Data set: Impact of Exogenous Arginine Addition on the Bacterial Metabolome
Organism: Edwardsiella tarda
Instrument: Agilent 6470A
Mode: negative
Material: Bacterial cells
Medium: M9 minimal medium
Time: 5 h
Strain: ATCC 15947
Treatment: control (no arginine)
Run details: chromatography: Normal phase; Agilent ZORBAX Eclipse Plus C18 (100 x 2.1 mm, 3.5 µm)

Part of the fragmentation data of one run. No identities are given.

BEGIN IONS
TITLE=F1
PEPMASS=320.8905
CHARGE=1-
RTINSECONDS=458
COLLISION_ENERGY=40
300.9908 28
280.9846 13
260.9963 14
254.9842 10
252.9869 14
240.9901 14
218.2413 100
216.9886 10
209.1330 11
199.0642 8
170.9627 8
138.0220 19
116.9275 85
106.9793 17
104.0969 8
79.9561 63
END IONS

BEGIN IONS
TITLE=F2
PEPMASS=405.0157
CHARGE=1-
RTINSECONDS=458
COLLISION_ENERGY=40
364.9869 73
324.9877 24
284.2237 31
268.8705 38
260.9968 33
240.9898 41
224.8810 27
219.0349 31
218.9900 35
200.8806 66
172.8840 20
152.0164 20
130.9433 20
117.0812 18
100.0392 100
92.9955 21
63.9580 24
END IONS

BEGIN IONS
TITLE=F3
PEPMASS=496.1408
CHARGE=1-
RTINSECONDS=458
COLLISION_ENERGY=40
496.1430 41
460.1202 12
218.0474 23
218.0212 100
199.1702 17
196.8944 15
179.8897 11
169.8636 8
152.9946 47
99.9248 11
78.9578 70
END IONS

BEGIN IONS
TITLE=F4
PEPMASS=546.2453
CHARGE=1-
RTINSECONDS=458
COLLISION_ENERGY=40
479.2621 11
478.2583 59
334.6583 8
281.2122 100
221.9276 17
221.9023 31
206.8977 19
114.0435 9
78.9579 20
59.0127 29
END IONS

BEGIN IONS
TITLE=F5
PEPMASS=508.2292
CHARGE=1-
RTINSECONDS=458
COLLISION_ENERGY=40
440.2404 78
388.9891 10
311.2599 13
311.2233 33
304.9144 16
285.9753 32
284.9745 28
269.2127 12
251.2015 38
243.1951 48
235.2065 28
214.0476 13
196.0372 26
174.9555 13
152.9952 24
140.0102 12
78.9577 54
59.0126 100
END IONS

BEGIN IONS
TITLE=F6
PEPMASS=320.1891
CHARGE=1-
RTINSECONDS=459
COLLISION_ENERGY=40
320.1898 100
300.9907 7
272.9961 4
252.9887 7
240.9908 7
220.2674 25
174.9544 4
150.1246 4
138.0219 13
116.9269 28
106.9797 13
92.9948 4
80.9640 8
79.9559 26
50.9848 4
END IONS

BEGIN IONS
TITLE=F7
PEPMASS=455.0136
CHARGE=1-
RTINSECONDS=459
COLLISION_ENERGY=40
414.9867 18
397.2174 12
290.9868 15
287.2217 16
286.2471 100
285.2431 26
227.2014 20
199.1693 22
165.0989 9
112.9843 24
78.9578 21
76.0579 9
END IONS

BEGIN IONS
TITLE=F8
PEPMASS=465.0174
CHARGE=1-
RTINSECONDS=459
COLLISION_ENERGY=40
397.2183 25
396.2155 24
297.2419 100
296.2669 83
295.2632 27
279.2319 10
268.2372 6
267.2321 30
218.8206 5
218.7945 9
200.1730 25
199.1695 45
196.0372 8
185.0209 7
167.0106 11
140.0108 4
110.9839 12
78.9577 31
END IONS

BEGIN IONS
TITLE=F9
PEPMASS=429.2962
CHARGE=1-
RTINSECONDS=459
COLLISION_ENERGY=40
429.2946 25
408.9906 30
403.3573 15
343.2583 87
300.9832 17
281.2615 24
219.2387 100
198.1848 18
78.9579 37
END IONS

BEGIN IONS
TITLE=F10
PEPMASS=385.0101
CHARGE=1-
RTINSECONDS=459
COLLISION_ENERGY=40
248.9599 13
218.9050 4
180.9721 13
112.9844 100
END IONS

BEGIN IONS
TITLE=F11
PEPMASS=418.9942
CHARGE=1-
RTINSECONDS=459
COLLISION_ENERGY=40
418.9965 24
378.9922 22
358.9945 15
357.3437 13
275.9805 13
261.0164 12
235.0017 15
228.9886 13
218.8583 100
182.1466 12
110.9436 11
103.0635 10
END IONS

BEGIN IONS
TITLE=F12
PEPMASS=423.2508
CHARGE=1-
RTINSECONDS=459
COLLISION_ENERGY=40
255.2323 10
226.1889 100
225.1854 42
152.9948 3
140.0103 2
78.9579 7
END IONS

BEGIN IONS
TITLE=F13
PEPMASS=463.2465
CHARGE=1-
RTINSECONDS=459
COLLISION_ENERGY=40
396.2139 4
296.2672 4
295.2637 100
295.2283 8
218.1855 3
199.1694 6
185.0208 3
167.0104 10
110.9840 9
78.9578 12
END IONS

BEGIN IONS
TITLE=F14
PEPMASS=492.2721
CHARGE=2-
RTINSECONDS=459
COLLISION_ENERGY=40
563.3167 10
492.2781 87
425.2489 9
424.2402 48
296.2668 14
295.2656 21
295.2277 27
281.2148 10
267.2327 84
227.2015 100
226.1889 22
225.1859 30
220.9430 38
199.1696 49
196.0373 9
152.9949 79
140.0110 9
78.9576 37
END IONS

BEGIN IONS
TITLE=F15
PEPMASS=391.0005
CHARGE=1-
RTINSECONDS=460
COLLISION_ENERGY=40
370.9902 100
350.9894 57
302.9849 63
301.0253 52
266.9861 85
224.8898 36
224.8665 57
219.2132 40
219.1714 90
219.1239 46
219.0893 38
50.9824 34
END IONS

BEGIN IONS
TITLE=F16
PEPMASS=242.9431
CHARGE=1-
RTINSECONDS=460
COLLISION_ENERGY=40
221.9977 3
174.9552 100
160.9762 3
146.9601 78
118.9650 17
END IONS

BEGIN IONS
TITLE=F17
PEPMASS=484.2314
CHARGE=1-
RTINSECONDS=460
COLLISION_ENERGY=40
484.2313 44
96.9684 7
78.9580 100
END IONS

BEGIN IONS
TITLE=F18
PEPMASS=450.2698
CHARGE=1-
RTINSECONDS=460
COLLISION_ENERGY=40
284.2229 41
283.2641 99
283.2284 29
282.2510 20
282.2161 17
253.2174 100
250.3024 12
152.9945 14
100.0393 37
96.9588 53
78.9576 38
75.9292 11
END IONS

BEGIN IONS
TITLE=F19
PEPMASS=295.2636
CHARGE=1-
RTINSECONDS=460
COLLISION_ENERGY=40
295.2634 100
274.9918 6
266.9850 5
254.9868 8
235.0004 4
230.9828 4
226.9902 4
226.9645 8
206.9845 3
159.9776 4
158.9774 56
140.9940 3
130.9824 33
114.9871 11
102.9871 5
68.9944 4
55.8906 3
END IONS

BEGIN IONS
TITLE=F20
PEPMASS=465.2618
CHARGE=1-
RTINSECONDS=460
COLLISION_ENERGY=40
465.2664 38
397.2192 11
297.2414 100
297.2073 9
296.2667 7
295.2632 5
279.2335 10
269.2127 4
268.2344 13
200.1729 13
199.1693 5
185.0208 6
167.0106 6
152.9951 7
140.0102 4
115.9189 4
110.9840 8
78.9577 19
END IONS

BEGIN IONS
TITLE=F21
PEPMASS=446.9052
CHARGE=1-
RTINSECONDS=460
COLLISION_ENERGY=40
310.9294 5
268.6992 3
242.9427 51
219.1298 7
219.1030 16
182.9097 3
174.9552 100
146.9599 50
125.9297 3
119.9822 3
118.9650 3
END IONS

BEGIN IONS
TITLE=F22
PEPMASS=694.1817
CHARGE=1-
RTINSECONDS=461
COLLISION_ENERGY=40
490.2188 41
422.2304 33
277.8833 2
225.1856 100
223.7578 3
214.0477 4
196.0384 4
180.9723 4
124.1586 2
112.9845 28
78.9578 6
END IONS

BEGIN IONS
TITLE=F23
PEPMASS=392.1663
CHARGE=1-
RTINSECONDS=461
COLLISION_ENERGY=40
324.1778 74
256.1916 100
219.1739 13
219.1273 33
218.8854 49
218.8604 88
218.8382 19
74.0236 97
END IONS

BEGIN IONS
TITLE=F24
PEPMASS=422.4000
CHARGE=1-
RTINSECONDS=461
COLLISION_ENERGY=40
226.1886 5
225.1862 100
214.0479 2
78.9579 4
END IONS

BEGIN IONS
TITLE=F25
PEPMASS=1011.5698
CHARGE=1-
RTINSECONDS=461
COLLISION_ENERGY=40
1011.5780 32
837.9061 5
580.3551 5
560.3024 14
546.2863 17
402.3521 4
267.2332 32
253.2169 33
175.8622 4
152.9948 100
115.9192 5
96.9683 6
78.9578 77
END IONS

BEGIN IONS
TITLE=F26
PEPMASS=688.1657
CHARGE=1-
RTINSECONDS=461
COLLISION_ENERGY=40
574.1725 26
506.1832 22
372.9246 12
359.9127 10
355.1449 10
304.9385 15
304.8940 10
218.0208 100
196.0377 24
174.9555 21
164.9264 14
146.9605 17
90.0289 9
78.9578 37
END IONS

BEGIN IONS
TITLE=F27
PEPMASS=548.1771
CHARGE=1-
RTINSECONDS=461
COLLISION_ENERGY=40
480.2686 13
480.1901 56
422.2343 24
245.3036 6
225.1856 100
224.8714 10
218.0425 10
218.0054 29
217.9599 6
196.0369 10
152.9949 14
102.9553 9
78.9580 18
53.0584 6
END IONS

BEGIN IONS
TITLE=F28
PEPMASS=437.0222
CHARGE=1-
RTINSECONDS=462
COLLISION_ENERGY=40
301.0983 3
288.9890 3
272.9963 3
269.2373 6
269.2118 100
268.2352 27
268.2034 4
267.2332 9
251.2012 11
232.9134 4
225.1852 9
185.0208 7
171.1018 4
167.0104 8
164.9265 3
127.0755 4
110.9838 6
78.9579 15
END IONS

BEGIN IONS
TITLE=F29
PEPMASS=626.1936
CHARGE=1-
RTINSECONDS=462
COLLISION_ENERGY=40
490.2177 20
422.2311 50
226.1891 4
225.1854 100
214.0481 3
196.0376 3
140.0104 2
112.9843 13
78.9577 5
END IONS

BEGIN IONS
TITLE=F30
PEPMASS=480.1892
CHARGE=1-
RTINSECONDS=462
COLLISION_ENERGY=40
480.1912 22
422.2315 28
379.1885 3
283.2274 12
283.1449 3
226.1888 3
225.1854 100
214.0480 3
196.0383 2
152.9946 14
140.0112 3
78.9577 11
59.0127 2
END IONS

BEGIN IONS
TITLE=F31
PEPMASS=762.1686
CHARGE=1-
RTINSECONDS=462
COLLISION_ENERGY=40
490.2168 57
422.2310 30
325.2520 4
248.9609 6
225.1854 100
217.9983 51
177.9158 4
112.9843 50
90.0136 4
78.9578 7
68.9652 4
END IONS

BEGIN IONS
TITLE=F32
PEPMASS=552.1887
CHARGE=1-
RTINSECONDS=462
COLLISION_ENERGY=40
506.1829 35
484.2314 27
460.5041 2
460.1834 4
379.1887 3
345.1150 16
298.0004 21
279.9860 3
225.1856 8
223.9621 6
196.0370 20
164.9263 19
152.9947 15
140.0105 4
136.9313 6
134.9871 3
96.9686 3
78.9578 100
END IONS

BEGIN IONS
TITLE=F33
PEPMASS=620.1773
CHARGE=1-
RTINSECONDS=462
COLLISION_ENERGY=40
574.1683 23
506.1825 95
365.9900 12
355.1426 18
345.1138 32
325.9936 17
304.9372 14
297.9996 24
279.9895 9
225.1863 13
219.8093 46
219.7836 15
196.0367 50
174.9543 14
164.9255 48
152.9947 15
146.9599 21
78.9576 100
END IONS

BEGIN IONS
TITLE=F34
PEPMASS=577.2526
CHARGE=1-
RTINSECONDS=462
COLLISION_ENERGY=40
577.2502 5
383.6952 4
379.1893 29
304.9140 8
225.1846 4
174.9550 12
152.9948 100
138.0936 3
131.9435 8
130.9428 21
116.9193 12
115.9195 23
100.9321 5
96.9683 5
78.9578 45
55.0439 3
END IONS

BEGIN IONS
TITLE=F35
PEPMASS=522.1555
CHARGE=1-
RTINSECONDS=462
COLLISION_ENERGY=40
522.1568 78
504.1479 11
486.1368 16
462.1135 9
225.1855 39
218.8835 10
218.8618 10
218.1400 16
196.8941 29
180.8987 8
179.8911 22
178.8834 16
152.9947 66
141.9593 11
115.9198 13
112.9843 8
99.9246 13
78.9578 100
END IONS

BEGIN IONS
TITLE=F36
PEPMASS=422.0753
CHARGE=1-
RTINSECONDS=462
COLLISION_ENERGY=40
225.1858 100
214.0479 2
78.9578 4
END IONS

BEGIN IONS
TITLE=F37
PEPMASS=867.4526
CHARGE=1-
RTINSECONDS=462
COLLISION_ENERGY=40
867.4542 5
422.2309 43
225.1855 100
220.9269 3
214.0480 2
78.9578 6
END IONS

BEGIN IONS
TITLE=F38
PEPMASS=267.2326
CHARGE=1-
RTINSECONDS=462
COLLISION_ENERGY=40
267.2335 100
247.0002 7
226.9938 7
221.1559 4
217.9052 14
217.8782 18
216.9893 5
206.9872 7
178.9911 5
167.8625 3
130.9430 22
116.9946 4
115.9193 30
100.9327 9
END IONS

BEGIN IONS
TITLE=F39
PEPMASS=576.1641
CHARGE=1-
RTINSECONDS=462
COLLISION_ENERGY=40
279.9666 7
225.1843 6
220.1196 19
220.0938 6
196.0388 5
174.9553 9
153.8720 4
152.9943 17
130.9429 82
116.9274 3
115.9194 100
100.9323 30
78.9580 14
END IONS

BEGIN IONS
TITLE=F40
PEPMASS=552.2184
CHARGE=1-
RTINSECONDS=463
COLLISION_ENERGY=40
506.1840 46
484.2329 20
460.1729 4
422.2314 4
379.1888 7
345.1143 16
344.3210 4
297.9998 26
279.9927 4
225.1864 10
223.9633 6
196.0375 28
164.9258 20
152.9949 31
140.0103 7
136.9310 5
96.9686 5
78.9578 100
END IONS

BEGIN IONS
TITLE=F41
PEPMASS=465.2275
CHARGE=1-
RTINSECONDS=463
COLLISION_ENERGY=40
444.9984 5
300.9946 4
297.2411 100
297.2067 16
296.2680 6
295.2640 8
279.2339 11
269.2123 6
268.2362 16
267.2323 6
218.2680 14
218.2411 17
192.9275 3
185.0210 8
167.0109 11
152.9943 4
110.9838 10
78.9579 21
END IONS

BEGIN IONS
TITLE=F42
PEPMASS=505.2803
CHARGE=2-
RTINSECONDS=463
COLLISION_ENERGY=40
505.2820 42
437.2343 51
340.9816 21
303.4475 14
302.9910 13
269.2116 61
267.2326 94
253.2174 100
224.8809 18
224.8588 13
218.3069 14
218.2662 28
218.2305 20
218.1890 14
196.0373 16
164.9263 21
152.9949 59
78.9578 64
END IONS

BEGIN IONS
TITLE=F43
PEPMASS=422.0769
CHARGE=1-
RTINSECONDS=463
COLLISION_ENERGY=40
226.1881 2
225.1857 100
214.0478 2
78.9578 3
END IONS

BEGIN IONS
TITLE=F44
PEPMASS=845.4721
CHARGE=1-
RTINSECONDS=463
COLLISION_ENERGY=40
696.4696 3
622.6469 3
422.2310 47
226.1887 3
225.1853 100
179.9037 3
152.9951 3
92.9255 2
78.9580 3
END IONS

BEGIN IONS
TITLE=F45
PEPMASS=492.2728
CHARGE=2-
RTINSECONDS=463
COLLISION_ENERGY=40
424.2366 100
423.2362 11
422.2326 7
337.0619 5
295.2651 7
295.2289 5
267.2328 41
252.8708 4
227.1919 65
226.1887 46
225.1855 84
219.7740 26
199.1699 9
196.0369 7
152.9944 33
140.0848 4
140.0110 7
78.9577 18
END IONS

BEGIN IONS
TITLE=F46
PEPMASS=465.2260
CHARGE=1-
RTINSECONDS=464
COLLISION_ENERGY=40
297.2411 100
297.2071 21
296.2682 6
295.2651 6
279.2341 10
269.2118 9
268.2356 16
267.2336 5
233.1906 4
214.0484 5
199.1326 4
192.9267 4
185.0215 6
167.0109 11
115.9200 4
110.9840 12
78.9577 22
59.0127 5
END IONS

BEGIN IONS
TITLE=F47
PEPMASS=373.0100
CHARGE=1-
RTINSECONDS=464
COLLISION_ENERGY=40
357.0142 31
352.9868 55
332.9943 32
312.9892 57
304.9138 70
269.0020 42
266.9848 30
264.9868 36
248.9954 67
228.9887 67
224.8824 50
218.8287 31
174.9546 100
146.9599 89
122.1093 30
87.0022 30
END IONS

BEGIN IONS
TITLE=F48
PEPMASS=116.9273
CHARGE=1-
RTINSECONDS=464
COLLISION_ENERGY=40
116.9277 100
100.9247 3
99.9246 18
END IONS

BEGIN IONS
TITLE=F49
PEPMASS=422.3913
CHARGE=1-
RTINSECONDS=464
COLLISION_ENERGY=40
226.1883 6
225.1858 100
214.0481 2
78.9577 4
END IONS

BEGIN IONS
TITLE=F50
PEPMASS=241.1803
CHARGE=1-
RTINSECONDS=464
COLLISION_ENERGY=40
241.1806 83
220.9842 28
200.9976 9
173.0012 9
157.0079 9
154.9920 22
137.0013 10
110.9747 28
104.9527 73
59.0127 100
51.9661 7
END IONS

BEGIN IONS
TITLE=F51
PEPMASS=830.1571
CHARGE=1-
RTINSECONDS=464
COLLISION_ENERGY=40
558.2007 11
490.2159 44
452.8359 9
295.8565 9
265.0838 10
248.9598 23
237.2270 10
225.1856 100
218.8640 85
180.9726 12
174.8887 10
112.9842 65
108.0893 9
94.0646 10
64.9399 10
END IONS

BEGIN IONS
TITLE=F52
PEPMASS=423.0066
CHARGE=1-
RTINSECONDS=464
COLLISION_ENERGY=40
226.1887 21
225.1862 100
214.0479 3
78.9578 4
END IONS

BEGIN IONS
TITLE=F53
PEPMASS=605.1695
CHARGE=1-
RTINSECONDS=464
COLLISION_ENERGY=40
351.9880 42
326.0101 11
307.9991 77
248.9623 9
233.9621 23
218.2119 97
208.9298 15
152.9950 18
78.9578 100
72.0009 9
END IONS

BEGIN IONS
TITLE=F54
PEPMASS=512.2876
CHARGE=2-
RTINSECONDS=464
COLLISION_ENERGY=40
788.3552 13
512.2896 47
267.2318 100
253.2168 37
224.8703 17
218.2267 24
218.1860 27
218.1421 15
205.8414 12
152.9945 46
127.2982 11
78.9577 58
END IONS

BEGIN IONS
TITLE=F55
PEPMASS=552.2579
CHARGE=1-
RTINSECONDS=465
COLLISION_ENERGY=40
552.2611 15
506.1851 25
484.2321 19
422.2325 15
379.1898 26
345.1159 10
298.0018 14
225.1854 22
223.9652 4
196.0372 13
177.9818 4
171.0049 4
164.9263 11
152.9947 97
129.0183 13
96.9683 5
78.9578 100
56.0013 4
END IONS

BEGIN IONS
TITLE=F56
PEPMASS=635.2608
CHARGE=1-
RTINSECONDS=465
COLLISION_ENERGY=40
635.2598 34
420.4034 7
407.2232 15
253.2171 8
186.1067 6
171.0053 34
164.9262 6
158.9781 15
152.9947 69
144.8423 6
96.9689 9
85.8740 6
78.9578 100
END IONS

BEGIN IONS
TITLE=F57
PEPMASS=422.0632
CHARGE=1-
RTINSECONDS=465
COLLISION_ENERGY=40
225.1856 100
214.0479 2
78.9578 4
END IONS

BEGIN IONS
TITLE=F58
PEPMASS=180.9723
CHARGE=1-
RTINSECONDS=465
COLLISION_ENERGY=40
112.9844 100
68.9945 4
END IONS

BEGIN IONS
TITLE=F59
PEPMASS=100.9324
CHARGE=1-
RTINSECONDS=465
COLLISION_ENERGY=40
100.9322 100
85.9996 4
83.9295 1
END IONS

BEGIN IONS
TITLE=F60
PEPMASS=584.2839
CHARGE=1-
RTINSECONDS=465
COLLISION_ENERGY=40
584.2829 42
430.5129 4
422.2305 47
411.6891 4
356.1190 4
349.3675 5
242.9438 6
225.1855 100
219.1092 41
196.0373 10
175.9583 6
174.9550 10
152.9948 24
146.9602 6
140.0108 6
118.9891 5
98.0915 5
78.9578 30
END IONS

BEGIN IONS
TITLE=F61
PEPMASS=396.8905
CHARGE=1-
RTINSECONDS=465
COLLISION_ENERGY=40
376.9872 9
356.9816 7
336.9883 9
290.9857 9
260.9179 7
240.9886 6
228.2053 40
219.0493 53
210.8877 6
200.1729 9
199.1694 100
192.9278 26
152.9951 7
146.9218 16
115.9198 10
102.9321 7
90.9322 29
78.9578 15
END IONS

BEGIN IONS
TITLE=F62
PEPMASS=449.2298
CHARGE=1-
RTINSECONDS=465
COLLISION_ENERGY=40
449.2272 20
435.3272 9
408.9914 8
386.1998 10
281.2492 49
281.2126 100
253.2167 15
240.9884 11
174.9556 11
152.9959 17
118.0372 9
110.9842 11
96.9587 14
92.9939 9
83.0490 17
78.9579 25
END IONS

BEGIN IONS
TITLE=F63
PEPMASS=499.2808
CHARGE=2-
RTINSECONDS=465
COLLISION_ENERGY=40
499.2828 89
478.9906 47
465.6296 32
458.9940 44
390.6492 32
314.9861 36
290.9859 44
267.2343 75
255.2317 33
253.2143 32
227.2011 81
226.9658 46
224.8724 51
224.8496 32
218.2842 100
158.9776 73
152.9949 85
78.9578 83
END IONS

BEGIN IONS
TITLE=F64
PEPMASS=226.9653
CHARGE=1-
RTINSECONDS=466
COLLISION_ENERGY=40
206.9878 10
186.9980 6
178.9916 12
162.9970 9
159.0063 6
158.9775 100
142.9915 12
140.9948 6
130.9823 81
114.9877 15
102.9878 15
86.9925 10
70.9978 6
END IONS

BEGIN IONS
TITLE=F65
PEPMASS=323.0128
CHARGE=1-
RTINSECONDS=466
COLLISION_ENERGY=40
302.9858 100
262.9943 48
260.2849 33
256.1906 50
224.8603 53
220.0086 34
219.9723 67
219.0046 75
198.9986 48
178.9913 84
96.9588 44
92.1287 33
89.9165 32
50.9025 35
END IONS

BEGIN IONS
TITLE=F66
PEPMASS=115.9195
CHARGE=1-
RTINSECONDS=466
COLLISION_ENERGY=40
115.9196 100
100.9247 2
99.9246 35
END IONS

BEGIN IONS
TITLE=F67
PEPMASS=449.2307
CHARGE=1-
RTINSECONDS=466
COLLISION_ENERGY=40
449.2288 11
388.9881 5
300.9859 7
281.2490 26
281.2128 100
263.2019 9
237.2223 8
152.9941 7
110.9843 7
109.9591 5
83.0491 12
78.9579 12
END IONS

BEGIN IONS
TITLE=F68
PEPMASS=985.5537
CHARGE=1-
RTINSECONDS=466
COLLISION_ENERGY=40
985.5555 29
905.3762 3
772.5994 3
694.8420 4
560.3019 10
535.5762 3
520.2651 14
267.2327 23
227.2009 25
152.9946 100
111.0766 2
96.9682 6
78.9578 79
END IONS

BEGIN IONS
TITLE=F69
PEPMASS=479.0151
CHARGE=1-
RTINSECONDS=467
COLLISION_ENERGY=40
311.2218 60
282.2150 17
281.2117 59
274.8867 11
269.2136 18
251.2009 59
235.2063 8
225.1853 8
206.8981 24
196.0371 9
185.0209 8
152.9942 8
110.9839 10
78.9577 29
59.0126 100
END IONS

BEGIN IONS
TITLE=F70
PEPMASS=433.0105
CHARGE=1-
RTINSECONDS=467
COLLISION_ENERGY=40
284.9745 100
156.9890 50
END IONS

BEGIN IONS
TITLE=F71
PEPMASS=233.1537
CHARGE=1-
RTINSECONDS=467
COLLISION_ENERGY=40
233.1540 100
224.8732 10
204.9897 10
192.9912 7
188.8512 5
185.0395 6
183.1758 5
166.9919 6
164.9262 47
136.9313 26
116.9945 11
103.1016 5
71.9316 6
63.9613 13
60.0424 5
END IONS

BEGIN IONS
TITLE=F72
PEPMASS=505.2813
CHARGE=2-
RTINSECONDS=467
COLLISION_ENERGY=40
838.0906 12
777.3674 11
587.1238 12
505.2812 31
484.9982 17
437.2347 40
340.9832 26
338.4169 11
290.7338 11
270.9980 11
269.2123 42
267.2321 92
253.2168 100
219.7933 65
174.9544 20
164.9261 27
152.9942 59
78.9577 24
END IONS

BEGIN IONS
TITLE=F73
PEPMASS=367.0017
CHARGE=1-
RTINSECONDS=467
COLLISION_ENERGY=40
360.3599 2
346.9979 4
337.8614 2
326.9861 4
306.9829 4
284.3541 2
240.9888 3
202.9925 2
199.1696 100
185.0213 3
152.0381 2
78.9578 3
65.9722 2
END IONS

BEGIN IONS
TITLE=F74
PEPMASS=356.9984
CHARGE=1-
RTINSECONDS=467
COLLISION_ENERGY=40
336.9893 45
316.9843 57
288.9892 36
268.9832 25
266.9849 31
240.9894 25
220.2261 100
END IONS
